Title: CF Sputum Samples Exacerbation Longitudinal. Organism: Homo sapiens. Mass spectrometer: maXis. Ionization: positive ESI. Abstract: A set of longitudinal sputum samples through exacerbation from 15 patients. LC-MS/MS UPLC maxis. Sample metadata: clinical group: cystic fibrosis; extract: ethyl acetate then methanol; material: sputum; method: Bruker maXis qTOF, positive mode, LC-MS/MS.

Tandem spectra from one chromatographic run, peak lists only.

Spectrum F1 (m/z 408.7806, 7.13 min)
391.8711 56
388.9042 85
388.2667 50
388.1373 60
383.0296 63
374.2890 52
366.8909 52
366.2584 62
355.2774 66
349.2301 62
345.2122 89
339.0332 57
333.2426 50
331.2152 100
318.8474 59
318.2187 59
313.2059 75
295.1923 76
289.1327 51
287.3183 57
285.8661 51
270.8688 54
259.1446 55
258.0405 50
251.2348 49
242.9387 81
238.9566 51
237.1113 49
197.1919 49
196.9572 57
184.0674 55
181.0825 88
179.0635 57
165.1680 56
163.0214 51
134.9993 56

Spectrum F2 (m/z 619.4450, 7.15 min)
619.4412 100
616.7958 3
612.6165 5
603.4641 7
596.7458 10
595.1863 6
589.8815 5
578.5149 6
562.7270 10
556.7378 7
544.2379 5
540.1968 10
539.9915 8
532.7798 6
531.4347 6
492.8477 4
488.9189 5
478.8282 9
478.1316 5
470.8011 6
449.3433 5
447.2743 8
443.1296 8
406.0300 5
396.9063 4
390.0688 8
368.9315 10
360.1821 6
334.8977 5
319.9144 3
319.2029 6
278.9631 6
255.1394 4
255.1172 6
219.1039 6
160.8712 3

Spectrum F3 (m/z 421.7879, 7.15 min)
399.7981 17
396.8627 27
379.7609 19
378.8810 22
365.2307 20
364.7593 16
363.2188 24
360.0235 16
357.2338 50
347.7143 19
345.2105 20
343.2174 17
342.2472 16
341.9748 18
341.2796 19
340.2302 18
339.2231 100
333.1736 20
332.2225 27
331.2164 59
329.2442 19
325.8759 16
323.2215 16
322.2217 22
321.2119 57
318.2010 22
306.2310 20
305.3610 22
295.1991 25
289.1902 25
258.0500 19
240.9204 36
193.9716 21
193.0912 21
151.1502 17
135.0045 18

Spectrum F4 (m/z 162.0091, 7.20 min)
154.9344 29
152.9491 38
149.1286 29
148.1096 39
146.1567 4
146.0851 100
146.0123 53
145.0807 45
135.9404 34
135.1030 47
134.0996 86
131.0655 37
122.9495 48
121.0872 35
119.0376 42
107.0730 40
97.9925 46

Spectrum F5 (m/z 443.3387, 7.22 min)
443.3392 100
426.1439 2
416.8445 1
398.8516 2
390.0413 1
385.2334 1
371.8365 2
359.2536 1
357.7726 2
356.8171 2
351.2227 2
345.8131 1
345.2138 1
344.8700 2
339.2130 3
337.2071 1
333.8059 2
325.3229 2
322.9080 2
321.2193 2
313.2188 2
308.9116 1
308.8661 1
272.9922 1
262.9324 1
262.1359 1
261.1398 3
258.8884 1
216.9264 1
213.9730 1
184.0782 1
181.0209 2
174.0156 1
172.1148 2
132.0905 1
121.0590 2

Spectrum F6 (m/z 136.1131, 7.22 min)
136.1168 62
134.0948 35
121.0890 100
120.0807 70
118.0668 20
116.9321 32
107.0647 36
106.0663 47
105.0745 49
94.0687 26
93.0715 51

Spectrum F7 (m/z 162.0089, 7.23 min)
159.0965 26
158.9710 23
149.1214 28
147.0946 27
146.0893 26
145.0831 61
135.1132 25
134.9426 32
134.1029 29
133.9797 29
133.0828 29
131.0610 31
124.9753 100
123.9623 35
120.0788 29
118.0712 30
110.9775 27
107.0792 33
102.9534 25
100.0760 29
99.9367 19
97.9886 28
91.0531 22
88.9498 31

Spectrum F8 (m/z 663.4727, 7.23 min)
663.4696 100
647.3045 25
643.2903 17
631.2729 10
591.7294 30
590.8003 11
590.1813 9
583.1578 25
582.7686 22
580.7525 14
575.3838 18
571.0668 24
568.7814 15
561.5945 11
559.3141 17
556.7800 13
552.7441 19
551.7759 13
543.1149 13
539.6881 25
534.7938 19
530.7697 25
520.2809 22
506.1378 24
505.5649 32
504.3351 19
460.8872 22
377.1784 24
353.1125 26
291.2346 18
285.1499 20
277.1412 28
229.9310 20
193.1188 18
184.0748 30
121.0677 27

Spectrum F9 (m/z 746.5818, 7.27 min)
744.6161 9
704.4753 5
684.5090 5
683.4680 8
683.3588 7
672.7351 6
670.7853 9
655.4670 5
616.7513 7
615.7533 7
607.5421 6
606.5576 11
605.5580 7
603.5276 8
583.2588 7
577.5242 6
563.5414 7
562.5334 9
551.5095 5
533.5059 7
528.4933 6
475.8106 6
446.8282 7
434.2717 8
419.2779 10
365.1395 5
308.2823 6
307.2907 7
279.2724 7
270.9802 6
267.2680 6
187.0904 7
186.0845 7
185.0793 10
184.0769 100
146.9783 7

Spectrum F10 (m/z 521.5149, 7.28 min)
519.3119 58
518.3987 47
518.2356 56
516.1989 55
502.7541 54
498.4928 47
491.6996 66
478.3407 42
474.7915 44
466.7421 63
464.7491 43
456.8457 57
456.3269 46
455.1076 70
451.4877 65
442.8071 45
442.4930 46
441.7858 55
439.7927 46
435.8782 45
433.9732 55
424.4940 53
419.6815 45
413.8431 44
407.2179 53
400.0050 41
390.8612 47
368.8874 41
346.1648 59
323.2585 46
295.2048 46
292.2748 45
273.1139 44
264.2701 47
210.1532 55
184.0728 100

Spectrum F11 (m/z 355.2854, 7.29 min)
355.2886 100
349.9520 30
337.8872 31
330.9178 21
328.3848 38
320.8727 30
311.8428 15
309.8813 19
307.1826 33
305.8968 28
294.9040 28
292.2000 16
290.9019 21
288.9330 23
276.8874 36
270.8918 31
268.9496 28
266.9655 41
258.8755 43
254.8820 58
244.8751 52
234.9374 23
230.9310 48
226.9081 32
220.9400 28
212.9321 32
199.1418 47
193.9467 43
184.9460 43
176.1169 35
158.9610 29
153.0328 20
143.0884 43
118.9182 23

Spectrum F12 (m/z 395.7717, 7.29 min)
394.2148 100
393.3854 52
393.2078 45
389.1378 39
378.8578 42
377.9058 45
371.8518 51
367.1654 45
366.8604 48
364.2615 75
354.8799 66
353.2546 40
352.3612 90
348.8991 35
343.2642 51
343.1867 47
332.2116 38
329.2112 41
322.2181 42
321.2007 51
320.2313 68
313.2150 63
311.2105 64
310.8665 52
294.9040 60
294.8528 49
276.9325 58
273.8972 49
240.9111 52
237.1113 55
222.0063 51
212.9263 70
202.0507 43
184.0809 46
158.9660 48
121.1072 73

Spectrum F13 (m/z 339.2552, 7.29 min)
316.8994 31
294.9124 27
292.9149 25
291.8939 59
290.8911 50
284.9012 33
284.8744 40
280.9111 17
279.8813 28
278.8950 35
276.8961 35
272.9001 29
270.9197 40
268.9169 32
267.9322 100
254.9106 39
253.0710 9
248.1184 32
242.9258 44
240.8710 39
234.9282 46
230.9219 56
224.9457 43
222.1249 52
216.8883 26
210.9069 43
169.0761 28
149.1311 37
122.9473 36
107.0853 35

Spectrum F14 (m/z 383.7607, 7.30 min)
376.3749 38
372.8888 35
364.2615 44
355.7540 34
355.2579 100
344.3786 43
338.3483 37
337.2071 71
336.8344 36
335.9182 36
332.2297 40
331.2039 39
328.9333 34
327.1058 52
323.3516 39
320.9261 47
319.1993 44
316.8923 60
314.2090 51
313.2010 45
301.1501 51
298.9232 34
298.1666 36
296.9273 52
296.7799 33
295.1934 41
293.2283 36
284.9583 53
273.1106 46
264.2766 34
263.8820 41
235.1693 34
223.0989 47
180.0956 40
179.1061 43
158.9635 36

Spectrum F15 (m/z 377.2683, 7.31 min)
355.8629 34
340.9084 23
338.8720 31
335.2438 22
331.1170 26
330.9311 56
320.9048 26
319.2918 26
316.9915 30
314.9066 31
313.2185 20
312.9790 21
312.9170 52
310.9256 25
306.2380 24
298.8991 28
294.9081 100
293.9035 23
290.8928 41
284.8744 21
277.9005 36
276.8906 69
261.9845 25
260.8904 25
258.8728 29
256.8877 31
254.8788 27
254.0597 21
252.1378 30
232.9496 20
230.9310 31
228.0487 19
214.9319 21
213.9527 21
211.0688 26
125.0949 22

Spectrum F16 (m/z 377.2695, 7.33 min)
357.9044 50
352.9068 37
348.8620 52
348.3975 38
334.9086 38
330.9255 78
330.8889 52
326.9222 44
325.8759 57
320.9119 53
315.9011 39
313.1974 37
312.9178 100
312.8382 43
310.9151 37
299.9081 50
297.9089 51
295.8994 37
295.1980 43
294.9059 44
294.8967 52
292.9084 49
290.9766 38
279.9313 54
277.9071 63
276.8971 70
268.1277 41
259.8788 41
258.8840 42
253.9487 44
242.8766 44
234.9465 37
196.9237 35
161.1287 49
140.0103 38
123.0444 44

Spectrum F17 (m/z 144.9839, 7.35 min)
138.9455 29
131.9579 35
129.0591 8
124.0170 75
123.9689 87
106.0050 50
105.9555 41
104.0143 100
100.1079 30
97.9905 51

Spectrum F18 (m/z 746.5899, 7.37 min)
744.6190 7
743.5911 12
707.5075 10
687.4541 8
685.4778 8
684.5402 10
683.5096 7
651.6512 8
607.7838 7
606.5601 22
605.5565 44
587.5492 7
578.2373 8
569.2467 10
559.4836 10
555.7803 13
538.4959 9
516.3209 9
505.3591 14
502.2589 7
465.3414 10
448.3524 8
428.8969 8
413.2886 7
308.2963 7
270.9802 9
250.2642 7
222.0982 9
195.0097 12
185.0736 9
184.0759 100
177.1167 12
132.9818 9
125.0004 8
123.1261 10
107.0874 8

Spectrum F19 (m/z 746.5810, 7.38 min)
746.5920 8
743.5423 4
734.5880 4
707.5403 5
670.6823 4
662.7889 6
650.8030 7
644.7399 4
633.8757 4
614.2776 6
607.7200 5
606.5674 12
605.5585 20
599.2133 6
578.5341 6
577.5391 4
575.5127 7
541.2936 5
536.2768 5
490.7998 5
475.9843 6
473.3394 5
388.2785 4
339.3081 4
333.2026 4
311.2597 6
283.1873 5
267.2518 4
226.9501 5
191.1161 4
186.0737 5
185.0786 12
184.0753 100
177.1114 4
146.9831 5
104.1138 5

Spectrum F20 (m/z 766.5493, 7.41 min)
766.5390 44
763.2072 11
762.6089 19
756.5689 14
709.5060 21
707.5114 12
690.7088 12
680.1889 13
592.7272 12
585.4959 11
579.5637 12
577.5455 13
573.8905 13
563.5518 17
540.3309 17
536.4289 12
515.1232 12
513.2098 12
482.9000 11
451.2057 12
421.2159 14
413.2563 15
389.1967 12
321.3113 16
275.8341 16
242.0771 16
226.9561 11
207.9971 12
203.1754 11
186.0795 15
185.0775 12
184.0760 100
150.9839 12
146.9831 15
126.0070 11
119.0897 11

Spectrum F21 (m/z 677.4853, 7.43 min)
677.4875 100
666.8480 4
648.1200 4
630.7529 3
624.1625 6
617.3544 5
606.7441 5
593.7499 3
561.7643 3
552.8938 5
552.7441 5
548.8021 5
548.2939 4
537.5496 5
536.7562 4
524.8441 4
500.8326 8
500.3874 5
492.8124 7
455.3114 9
454.8316 5
429.4988 7
427.9700 6
414.3088 5
365.2764 3
360.9001 6
357.1405 3
348.8583 6
330.8925 5
286.3172 5
263.1519 4
233.0924 6
205.0919 5
184.0747 5
158.9685 5
104.1077 6

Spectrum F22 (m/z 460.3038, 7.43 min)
460.3055 86
458.4259 100
458.3698 33
458.3272 50
457.3691 22
446.2773 25
435.1363 23
417.1900 21
417.1168 22
416.8486 30
410.0582 21
406.8565 25
383.2811 23
370.8892 21
370.2303 21
367.3638 25
362.8499 30
358.2433 29
357.2490 30
342.9048 22
340.2256 26
339.2219 67
327.3203 24
327.2174 30
326.3144 24
325.3170 47
323.2120 23
321.2210 23
281.1480 26
274.9276 22
259.9879 25
256.8972 22
236.1836 29
231.1821 29
210.1186 30
174.1437 40

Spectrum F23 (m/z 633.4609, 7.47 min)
633.4608 100
631.4679 2
631.3279 3
627.5659 2
603.5521 2
603.0876 2
585.0626 2
575.1451 2
539.7806 2
537.8080 1
527.1308 2
522.7670 2
511.8176 2
510.8500 2
498.3105 2
494.8301 3
485.2733 2
478.3449 2
474.7867 1
450.8295 2
443.1715 2
429.1648 2
428.9051 2
394.0014 2
359.3932 3
342.3245 3
339.2091 2
315.0916 3
303.2294 2
303.1866 2
282.2636 2
226.9535 2
226.1263 2
158.9668 3
119.0702 2
104.1118 2

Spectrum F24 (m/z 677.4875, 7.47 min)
677.4856 100
675.4479 6
674.6102 4
672.5029 7
666.8737 3
661.1146 8
656.4151 8
654.1735 4
641.0914 6
640.7891 5
608.7557 11
597.0278 8
594.7597 8
591.8118 7
591.2551 7
585.0193 5
582.7927 5
582.4084 7
570.8005 9
551.4348 12
540.7936 4
526.7790 7
513.7871 5
510.8051 6
423.1091 12
422.1068 4
418.0563 7
413.3250 6
386.0933 11
376.8461 10
335.0652 5
240.1148 8
184.0701 6
171.1527 8
135.0022 9
97.1001 9

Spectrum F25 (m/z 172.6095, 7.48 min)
165.9926 76
156.9599 94
156.9026 70
155.0632 66
144.0804 93
138.9478 83
134.9454 100
132.0090 74
130.0695 94
127.0929 97
115.9699 94
99.9904 67
98.1265 34

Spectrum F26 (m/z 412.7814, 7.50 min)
406.2867 9
388.8922 13
386.9071 10
377.2712 10
370.8784 22
363.2347 12
361.2291 9
358.2382 14
357.8667 8
357.2371 12
354.8787 8
352.8848 8
351.6891 8
349.1148 8
345.2101 12
344.9846 10
341.2553 8
341.2299 15
340.2265 26
339.2234 100
337.2083 20
325.2161 8
323.2227 8
322.2138 15
321.2120 40
319.1993 12
314.2135 8
301.1319 9
292.9149 9
291.1192 10
290.1624 9
283.1504 8
240.0346 8
165.1015 12
162.9452 13
134.9490 9

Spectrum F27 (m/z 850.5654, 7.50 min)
822.6511 35
813.7307 34
807.9728 34
789.5634 38
784.5886 34
783.5820 63
783.5297 36
782.5750 57
778.0743 34
771.6977 50
756.5580 35
755.7097 55
739.6725 49
725.4896 36
718.7244 36
700.1505 62
677.1818 75
649.7525 44
647.7401 53
600.8513 44
583.3982 39
564.2057 45
531.3613 36
518.3217 55
506.3438 39
505.3645 34
504.3663 88
502.3526 33
478.3318 34
374.9284 41
343.2310 39
331.1858 45
185.0787 39
184.0741 100
146.9831 45
104.1077 36

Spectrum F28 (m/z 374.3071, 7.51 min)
354.9024 33
330.9205 76
322.1859 20
312.9105 32
310.8946 53
307.7584 29
307.3186 60
305.2184 17
294.9029 100
292.8944 37
291.1259 54
290.8951 41
287.1496 41
277.8540 24
276.9425 6
276.8945 54
274.8968 49
273.8775 41
272.8903 42
256.8893 29
252.9444 28
243.8671 64
232.8615 40
224.9010 48
209.0468 40
203.8966 37
193.9245 51
189.0309 33
163.0214 33
146.9855 24
135.0114 41
127.0076 42

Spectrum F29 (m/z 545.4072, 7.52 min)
545.4069 100
542.5028 3
530.3754 3
526.0941 4
519.8634 3
504.2903 3
494.7848 3
476.8227 4
465.3758 4
459.2566 3
433.9525 3
431.3817 3
421.0729 2
418.8868 2
413.8107 3
400.8812 3
392.3085 4
389.1849 3
388.4745 2
375.8423 3
360.8963 3
351.3122 3
339.2274 4
333.8132 3
331.2220 2
331.0192 3
330.9251 3
312.9649 3
293.2522 3
286.1893 3
285.1263 3
272.1478 5
240.0316 3
217.0993 3
199.0603 3
185.0759 3

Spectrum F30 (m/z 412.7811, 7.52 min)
388.8958 18
371.0502 14
370.8829 24
369.2280 15
364.7707 16
363.2708 16
360.2766 14
357.2348 55
356.2647 15
350.2089 15
347.2357 15
345.2138 14
343.2310 14
341.2194 22
340.2279 62
339.2220 100
337.2130 22
331.2265 31
327.1598 14
322.2109 24
321.2126 36
313.2380 15
313.2082 43
303.2086 14
302.1629 14
296.2035 19
295.2083 16
244.1375 18
237.1082 15
224.1077 14
221.1117 15
185.0732 14
178.1857 15
163.0138 21
125.0037 16
118.9269 14
